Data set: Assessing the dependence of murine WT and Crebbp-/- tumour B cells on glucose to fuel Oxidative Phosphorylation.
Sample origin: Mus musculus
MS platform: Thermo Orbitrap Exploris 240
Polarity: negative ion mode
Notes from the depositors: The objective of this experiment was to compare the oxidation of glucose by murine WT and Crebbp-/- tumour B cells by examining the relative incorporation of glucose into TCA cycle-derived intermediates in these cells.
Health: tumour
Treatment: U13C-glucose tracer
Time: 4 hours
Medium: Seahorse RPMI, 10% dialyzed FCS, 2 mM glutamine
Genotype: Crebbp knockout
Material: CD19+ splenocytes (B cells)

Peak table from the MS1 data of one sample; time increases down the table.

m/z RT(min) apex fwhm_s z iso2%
117.929 11.62 4.2e5 4 - -
192.911 11.62 2.6e5 7 - -
273.883 11.62 1.9e5 4 - -
114.934 11.62 1.6e5 4 - -
196.903 11.62 1.1e5 7 - -
274.880 11.62 6.6e4 6 - -
196.905 11.62 6.5e4 8 - -
243.087 11.65 3.8e4 126 - -
195.033 11.67 2.8e5 17 - -
81.046 11.69 6.0e5 14 - -
74.025 11.75 1.4e5 11 - -
165.058 11.77 8.5e4 30 - -
117.929 11.78 2.4e5 6 - -
123.946 11.78 1.4e5 6 - -
114.934 11.78 1.2e5 4 - -
118.927 11.78 4.6e4 10 - -
209.009 11.81 4.0e4 13 - -
192.920 11.85 1.6e5 226 - -
194.030 11.86 2.2e5 34 - -
272.992 11.86 5.2e4 11 - -
341.971 11.88 3.9e4 85 - -
73.030 11.89 4.4e5 22 1 -
307.995 11.89 8.9e4 119 - -
81.046 11.96 6.0e5 28 - -
74.025 11.96 1.4e5 22 - -
176.942 11.96 9.1e4 233 - -
164.035 11.96 3.6e4 217 - -
236.921 11.97 3.6e4 109 - -
258.891 12.02 7.2e4 99 - -
230.904 12.02 3.6e4 122 - -
227.092 12.07 4.0e4 320 - -
201.077 12.10 4.7e4 194 - -
238.108 12.17 1.4e5 327 - -
114.934 12.17 8.5e4 4 - -
118.927 12.17 4.6e4 4 - -
145.098 12.18 6.2e4 12 - -
172.958 12.20 6.0e5 51 - -
74.025 12.20 1.4e5 11 - -
165.058 12.23 8.6e4 17 - -
112.937 12.29 4.1e4 14 - -
172.958 12.36 6.6e5 11 - -
196.976 12.36 3.9e4 11 - -
272.883 12.39 6.5e5 4 - -
117.929 12.39 3.4e5 4 - -
192.911 12.39 2.5e5 4 - -
114.934 12.39 1.5e5 4 - -
273.883 12.39 1.2e5 4 - -
196.903 12.39 1.1e5 4 - -
350.860 12.39 8.2e4 6 - -
118.918 12.39 7.8e4 4 - -
118.927 12.39 7.7e4 5 - -
74.025 12.43 1.4e5 13 - -
172.958 12.44 7.1e5 4 - -
173.104 12.44 6.4e5 4 - -
96.977 12.46 8.3e4 283 - -
73.030 12.47 4.2e5 26 - -
238.128 12.51 4.9e4 220 - -
173.958 12.52 9.6e4 140 - -
81.046 12.54 5.6e5 8 - -
301.051 12.54 4.1e4 13 - -
169.098 12.56 3.1e5 228 - -
195.086 12.56 3.1e5 12 - -
131.083 12.56 2.3e5 12 - -
293.063 12.56 1.9e5 12 - -
384.192 12.56 1.6e5 12 1 -
271.081 12.56 1.2e5 13 - -
235.079 12.56 1.2e5 12 - -
232.925 12.56 1.1e5 148 - -
229.062 12.56 1.0e5 13 - -
315.045 12.56 8.2e4 14 - -
178.060 12.56 8.1e4 13 - -
369.198 12.56 7.8e4 9 - -
362.148 12.56 7.0e4 13 - -
391.040 12.56 5.0e4 12 - -
295.034 12.56 4.9e4 11 - -
293.176 12.56 4.9e4 215 - -
331.010 12.56 4.3e4 13 - -
504.151 12.56 3.8e4 14 - -
309.028 12.56 3.7e4 13 - -
347.216 12.56 3.6e4 10 - -
381.203 12.57 8.3e4 209 1 -
213.084 12.57 4.8e4 13 - -
195.906 12.59 5.6e5 4 - -
272.883 12.59 3.5e5 4 - -
117.929 12.59 2.2e5 4 - -
192.911 12.59 2.0e5 4 - -
74.025 12.59 1.4e5 11 - -
114.934 12.59 9.7e4 6 - -
196.903 12.59 7.6e4 4 - -
273.883 12.59 6.1e4 4 - -
253.077 12.60 4.2e4 13 - -
162.960 12.60 3.7e4 7 - -
154.947 12.62 1.7e5 168 - -
343.063 12.62 6.1e4 14 - -
117.929 12.65 2.5e5 4 - -
114.934 12.65 1.3e5 4 - -
165.058 12.72 7.3e4 20 - -
350.860 12.72 6.5e4 6 - -
196.895 12.72 3.9e4 9 - -
272.883 12.73 4.7e5 3 - -
192.911 12.73 1.9e5 4 - -
273.883 12.73 9.9e4 8 - -
196.903 12.73 7.9e4 4 - -
196.910 12.73 6.9e4 13 - -
196.905 12.73 5.1e4 6 - -
268.071 12.81 5.9e4 211 - -
73.030 12.91 4.1e5 8 - -
195.906 12.93 5.0e5 4 - -
272.883 12.93 3.6e5 4 - -
192.911 12.93 1.4e5 4 - -
273.883 12.93 7.0e4 4 - -
196.905 12.93 3.9e4 7 - -
235.954 12.96 5.5e4 153 - -
174.955 13.01 6.3e4 175 - -
377.142 13.02 5.7e4 222 - -
165.058 13.06 7.5e4 16 - -
91.022 13.11 4.6e5 17 - -
74.025 13.11 1.3e5 7 - -
195.906 13.12 6.5e5 6 1 -
272.883 13.12 4.3e5 6 - -
117.929 13.12 2.5e5 5 - -
192.911 13.12 2.2e5 5 - -
114.934 13.12 1.0e5 5 - -
196.903 13.12 9.1e4 5 - -
273.883 13.12 9.0e4 5 - -
196.904 13.12 7.0e4 6 - -
118.927 13.12 6.5e4 8 - -
73.030 13.15 4.4e5 15 - -
350.860 13.15 4.4e4 11 - -
162.960 13.19 6.6e4 32 - -
74.994 13.25 9.6e4 258 - -
81.046 13.28 5.1e5 10 - -
74.025 13.28 1.2e5 13 - -
266.038 13.28 4.6e4 198 - -
240.022 13.32 5.5e4 196 - -
165.058 13.33 7.5e4 27 - -
80.965 13.35 7.4e5 10 - -
195.906 13.45 5.9e5 4 - -
81.046 13.45 4.9e5 40 - -
272.883 13.45 3.8e5 4 - -
192.911 13.45 1.7e5 4 - -
273.883 13.45 9.1e4 5 - -
196.903 13.45 8.1e4 4 - -
172.958 13.48 7.2e5 18 - -
239.140 13.50 1.9e5 321 - -
73.030 13.51 4.2e5 16 - -
74.025 13.59 1.2e5 6 - -
165.058 13.59 7.4e4 13 - -
91.022 13.61 4.7e5 23 - -
234.926 13.65 3.8e4 173 - -
73.030 13.67 4.2e5 7 - -
408.891 13.69 4.3e4 43 - -
172.958 13.72 6.7e5 56 - -
305.994 13.78 6.2e4 130 - -
90.971 13.80 3.7e5 273 - -
73.030 13.82 4.1e5 14 - -
74.025 13.85 1.2e5 14 - -
406.902 13.85 1.0e5 104 - -
193.026 13.85 5.0e4 37 - -
272.883 13.87 2.5e5 4 - -
117.929 13.87 2.3e5 4 - -
192.911 13.87 1.2e5 4 - -
114.934 13.87 9.9e4 4 - -
118.918 13.87 6.3e4 4 - -
118.927 13.87 6.3e4 8 - -
273.883 13.87 5.2e4 5 - -
314.886 13.88 6.8e4 108 - -
580.258 13.91 8.5e4 286 - -
328.925 13.93 1.5e5 101 - -
91.022 13.95 4.9e5 21 - -
154.960 13.95 4.9e4 111 - -
165.058 14.00 7.6e4 16 - -
250.948 14.03 1.8e5 117 - -
94.993 14.04 2.9e5 83 - -
73.030 14.06 4.0e5 13 - -
250.037 14.08 6.5e4 230 - -
165.058 14.10 7.3e4 6 1 27
162.960 14.11 9.2e4 34 - -
188.954 14.11 3.7e4 129 - -
81.046 14.13 4.6e5 33 - -
165.058 14.14 7.8e4 5 1 -
195.906 14.18 6.2e5 4 - -
272.883 14.18 3.9e5 4 - -
192.911 14.18 1.8e5 4 - -
117.929 14.18 1.7e5 4 - -
123.946 14.18 1.1e5 9 - -
196.903 14.18 8.6e4 5 - -
114.934 14.18 7.8e4 5 - -
118.927 14.18 4.4e4 6 - -
74.025 14.24 1.3e5 20 - -
162.960 14.28 9.8e4 8 - -
195.906 14.29 3.6e5 4 - -
117.929 14.29 2.0e5 4 - -
272.883 14.29 1.8e5 4 - -
192.912 14.29 1.1e5 4 - -
114.934 14.29 8.0e4 5 - -
256.891 14.34 3.6e4 124 - -
165.058 14.37 7.3e4 13 - -
91.022 14.47 4.5e5 11 - -
94.993 14.47 3.6e5 54 - -
172.970 14.47 1.3e5 124 - -
74.025 14.49 1.4e5 5 - -
254.919 14.50 1.1e5 101 - -
354.878 14.50 5.1e4 54 - -
165.058 14.54 7.1e4 8 - -
206.047 14.55 1.8e5 243 1 -
156.943 14.57 1.5e5 213 - -
294.911 14.57 5.9e4 40 - -
194.952 14.58 1.0e5 75 - -
162.960 14.62 2.1e5 10 - -
140.966 14.62 4.7e4 207 - -
195.906 14.63 3.7e5 4 - -
117.929 14.63 2.4e5 4 - -
272.883 14.63 2.1e5 4 - -
192.911 14.63 1.3e5 4 - -
114.934 14.63 1.0e5 5 - -
73.030 14.65 4.1e5 35 - -
180.958 14.66 1.1e5 58 - -
74.025 14.68 1.3e5 12 - -
272.019 14.68 8.7e4 80 - -
106.041 14.70 5.6e4 7 - -
222.915 14.71 2.1e5 60 - -
280.873 14.71 5.4e4 41 - -
347.987 14.71 4.3e4 32 - -
91.022 14.75 4.7e5 10 - -
122.968 14.76 2.8e5 16 - -
290.029 14.76 6.9e4 50 - -
346.845 14.76 4.5e4 19 - -
262.907 14.78 1.9e5 24 - -
224.916 14.78 1.8e5 23 - -
196.936 14.79 6.4e4 42 - -
300.917 14.79 4.4e4 16 - -
246.930 14.81 1.0e5 23 - -
312.902 14.83 4.6e4 15 - -
100.986 14.84 7.0e5 8 - -
91.022 14.84 5.1e5 6 - -
188.939 14.84 4.9e5 8 - -
122.968 14.84 4.7e5 5 - -
312.011 14.84 1.9e5 23 - -
264.908 14.84 1.6e5 14 - -
377.983 14.84 1.4e5 17 - -
310.878 14.84 8.1e4 13 - -
234.945 14.84 6.3e4 27 - -
204.913 14.84 6.0e4 24 - -
286.922 14.84 5.9e4 15 - -
288.887 14.84 4.0e4 13 - -
328.879 14.86 1.8e5 17 - -
304.901 14.86 9.7e4 10 - -
417.975 14.86 9.7e4 12 - -
350.870 14.86 8.6e4 10 - -
244.906 14.86 7.6e4 18 - -
352.894 14.86 6.7e4 14 - -
611.956 14.86 5.3e4 8 - -
418.866 14.86 5.3e4 9 - -
456.834 14.86 5.0e4 9 - -
370.872 14.88 1.9e5 9 - -
291.895 14.88 1.9e5 9 - -
436.844 14.88 1.6e5 9 - -
394.851 14.88 1.5e5 10 - -
434.843 14.88 1.2e5 9 - -
500.815 14.88 1.1e5 9 - -
330.880 14.88 8.9e4 12 - -
564.791 14.88 8.4e4 7 - -
416.842 14.88 8.3e4 10 - -
483.947 14.88 6.8e4 10 - -
606.780 14.88 4.7e4 7 - -
527.973 14.88 4.5e4 7 - -
320.874 14.88 4.5e4 7 - -
542.809 14.88 4.4e4 9 - -
479.820 14.88 4.2e4 7 - -
523.940 14.88 4.2e4 8 - -
412.886 14.88 3.8e4 8 - -
240.950 14.88 3.7e4 8 - -
344.877 14.89 2.3e5 8 - -
364.873 14.89 2.1e5 7 - -
670.755 14.89 1.1e5 7 - -
356.885 14.89 9.5e4 8 - -
389.870 14.89 8.5e4 7 - -
458.826 14.89 7.4e4 9 - -
438.865 14.89 6.5e4 11 - -
589.912 14.89 6.1e4 8 - -
258.909 14.89 6.0e4 9 - -
250.920 14.89 5.8e4 12 - -
368.872 14.89 4.5e4 10 - -
860.700 14.89 4.2e4 6 - -
522.806 14.89 4.0e4 7 - -
446.835 14.89 3.9e4 4 - -
393.852 14.89 3.9e4 8 - -
476.837 14.89 3.6e4 7 - -
397.859 14.91 2.0e5 7 - -
396.861 14.91 1.8e5 7 - -
311.891 14.91 1.8e5 8 - -
417.855 14.91 1.5e5 8 - -
503.824 14.91 1.1e5 8 - -
336.889 14.91 1.1e5 7 - -
333.899 14.91 8.4e4 8 - -
408.855 14.91 8.4e4 7 - -
323.883 14.91 8.2e4 7 - -
384.876 14.91 7.6e4 8 - -
661.771 14.91 7.0e4 8 - -
373.885 14.91 6.9e4 8 - -
478.858 14.91 6.7e4 12 - -
568.813 14.91 6.0e4 7 - -
331.894 14.91 5.8e4 7 - -
470.837 14.91 5.7e4 12 - -
399.870 14.91 5.1e4 10 - -
651.779 14.91 5.1e4 4 - -
283.906 14.91 4.5e4 6 - -
366.885 14.91 3.8e4 8 - -
376.865 14.92 1.7e5 7 - -
450.841 14.92 1.5e5 8 - -
556.806 14.92 1.3e5 8 - -
609.788 14.92 1.2e5 7 - -
588.794 14.92 1.2e5 7 - -
449.843 14.92 1.1e5 7 - -
747.740 14.92 1.0e5 6 - -
662.771 14.92 9.5e4 11 - -
495.835 14.92 9.0e4 7 - -
694.759 14.92 8.9e4 10 - -
576.802 14.92 8.7e4 8 1 -
505.834 14.92 8.5e4 8 - -
409.867 14.92 8.4e4 8 - -
630.785 14.92 8.3e4 8 - -
120.972 14.92 7.9e4 16 - -
548.817 14.92 7.9e4 6 - -
482.829 14.92 7.9e4 8 - -
515.831 14.92 7.8e4 10 - -
682.766 14.92 7.6e4 9 - -
629.784 14.92 7.5e4 9 - -
735.748 14.92 7.0e4 10 - -
419.866 14.92 6.9e4 7 - -
115.004 14.92 6.9e4 8 - -
788.734 14.92 6.7e4 6 - -
429.847 14.92 6.4e4 8 - -
442.853 14.92 6.3e4 7 - -
485.838 14.92 6.2e4 7 - -
375.869 14.92 6.2e4 7 - -
355.872 14.92 6.1e4 7 - -
567.801 14.92 5.5e4 6 - -
386.881 14.92 4.5e4 9 - -
620.783 14.92 4.4e4 8 - -
81.046 14.94 5.5e5 79 - -
91.022 14.94 5.4e5 8 - -
641.776 14.94 1.5e5 5 - -
523.820 14.94 1.4e5 7 - -
462.849 14.94 8.7e4 7 - -
452.852 14.94 7.6e4 6 - -
716.755 14.94 7.5e4 7 - -
538.820 14.94 7.2e4 7 - -
558.817 14.94 7.2e4 7 - -
768.735 14.94 7.1e4 7 - -
714.753 14.94 6.3e4 7 - -
800.723 14.94 6.2e4 9 - -
621.796 14.94 6.1e4 7 - -
821.717 14.94 6.1e4 7 - -
808.724 14.94 6.1e4 8 - -
608.789 14.94 5.8e4 5 - -
591.803 14.94 5.6e4 7 - -
664.781 14.94 5.5e4 6 - -
439.863 14.94 5.4e4 5 - -
73.030 14.95 4.9e5 63 - -
555.807 14.95 1.1e5 7 - -
715.753 14.95 7.8e4 7 - -
822.721 14.95 7.2e4 4 - -
644.785 14.95 5.6e4 8 - -
786.733 14.95 5.3e4 5 - -
680.768 14.95 4.9e4 5 - -
874.699 14.95 4.8e4 8 - -
126.056 14.95 4.3e4 7 - -
810.729 14.95 4.2e4 9 - -
730.087 14.95 3.9e4 8 - -
83.025 14.97 5.7e4 7 - -
697.766 14.97 4.7e4 6 - -
736.748 14.97 4.6e4 6 - -
96.988 14.98 4.0e5 4 - -
145.983 14.98 2.4e5 4 - -
124.040 14.98 7.6e4 123 - -
702.759 14.98 4.8e4 7 - -
853.705 14.98 3.9e4 6 - -
808.753 14.98 3.7e4 5 - -
719.429 15.01 1.3e5 6 - -
878.209 15.01 6.7e4 6 - -
696.778 15.03 3.7e5 6 - -
224.916 15.03 1.4e5 7 - -
829.421 15.03 7.1e4 6 - -
162.954 15.05 2.4e5 8 - -
750.263 15.05 6.2e4 6 - -
97.027 15.06 8.6e4 8 - -
760.095 15.08 3.1e5 19 - -
180.926 15.08 2.7e5 17 - -
782.076 15.08 2.0e5 6 - -
83.724 15.08 1.6e5 5 - -
93.001 15.09 1.3e5 176 - -
814.235 15.09 1.0e5 6 - -
185.971 15.11 4.1e5 16 - -
400.883 15.11 3.9e5 14 - -
181.009 15.11 3.3e5 17 - -
895.368 15.11 2.8e5 14 - -
825.060 15.11 2.8e5 10 - -
286.891 15.11 2.5e5 11 - -
